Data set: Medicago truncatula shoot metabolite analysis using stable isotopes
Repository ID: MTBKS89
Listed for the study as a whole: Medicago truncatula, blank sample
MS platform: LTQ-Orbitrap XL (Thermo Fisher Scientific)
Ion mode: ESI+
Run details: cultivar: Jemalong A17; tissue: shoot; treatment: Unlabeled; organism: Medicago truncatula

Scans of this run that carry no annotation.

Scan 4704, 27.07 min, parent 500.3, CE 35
• 248.9 | 999
• 482.7 | 573
• 230.9 | 273
• 303.0 | 100
• 321.1 | 98
• 481.7 | 61
• 481.0 | 43
• 392.6 | 42
• 266.7 | 40
• 455.3 | 34
• 464.5 | 32
• 465.1 | 30

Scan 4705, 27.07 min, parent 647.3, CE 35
• 630.4 | 999
• 616.3 | 745
• 615.5 | 164
• 572.5 | 61
• 525.2 | 49
• 629.2 | 46
• 304.2 | 36
• 303.2 | 36
• 285.2 | 32
• 286.2 | 24

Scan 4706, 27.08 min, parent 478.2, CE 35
• 339.0 | 999
• 461.0 | 635
• 442.8 | 609
• 357.1 | 433
• 235.2 | 348
• 253.2 | 96
• 442.0 | 80
• 460.1 | 60
• 217.2 | 40
• 321.2 | 28

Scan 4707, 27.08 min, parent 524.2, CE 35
• 492.2 | 999

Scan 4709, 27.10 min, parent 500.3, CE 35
• 248.9 | 999
• 482.9 | 317
• 231.1 | 279
• 320.9 | 96
• 303.0 | 93
• 482.1 | 89
• 392.7 | 37
• 464.7 | 36
• 266.9 | 28
• 216.5 | 24

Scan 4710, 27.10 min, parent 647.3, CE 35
• 629.3 | 999
• 615.3 | 472
• 303.2 | 57
• 524.2 | 37
• 285.2 | 26
• 571.4 | 23

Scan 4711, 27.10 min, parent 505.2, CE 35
• 287.1 | 999
• 417.3 | 135
• 401.3 | 75

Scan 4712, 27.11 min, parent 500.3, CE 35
• 482.8 | 999
• 249.1 | 982
• 231.1 | 260
• 482.0 | 176
• 248.4 | 132
• 321.1 | 84
• 457.4 | 80
• 303.1 | 74
• 464.8 | 71
• 266.6 | 65
• 392.9 | 53
• 299.2 | 36
• 216.9 | 34
• 230.5 | 33

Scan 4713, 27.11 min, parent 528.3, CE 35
• 310.0 | 999
• 249.1 | 553
• 231.1 | 381
• 496.2 | 170
• 424.3 | 153
• 248.5 | 146
• 303.1 | 104
• 483.3 | 69
• 510.2 | 65
• 509.4 | 38
• 482.4 | 35
• 484.4 | 35
• 213.1 | 26
• 337.1 | 25

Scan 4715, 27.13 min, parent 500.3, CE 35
• 248.9 | 999
• 482.8 | 265
• 231.1 | 251
• 303.2 | 87
• 321.0 | 81
• 392.8 | 39
• 266.9 | 37
• 482.1 | 36
• 464.6 | 33
• 230.4 | 26
• 216.8 | 22

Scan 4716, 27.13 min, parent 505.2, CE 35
• 287.1 | 999
• 417.3 | 153
• 401.4 | 80

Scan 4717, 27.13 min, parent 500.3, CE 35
• 249.0 | 999
• 482.7 | 711
• 231.0 | 242
• 303.1 | 73
• 321.0 | 69
• 464.8 | 46
• 266.8 | 42
• 481.2 | 37
• 392.3 | 28
• 463.9 | 24
• 392.9 | 23
• 217.0 | 22
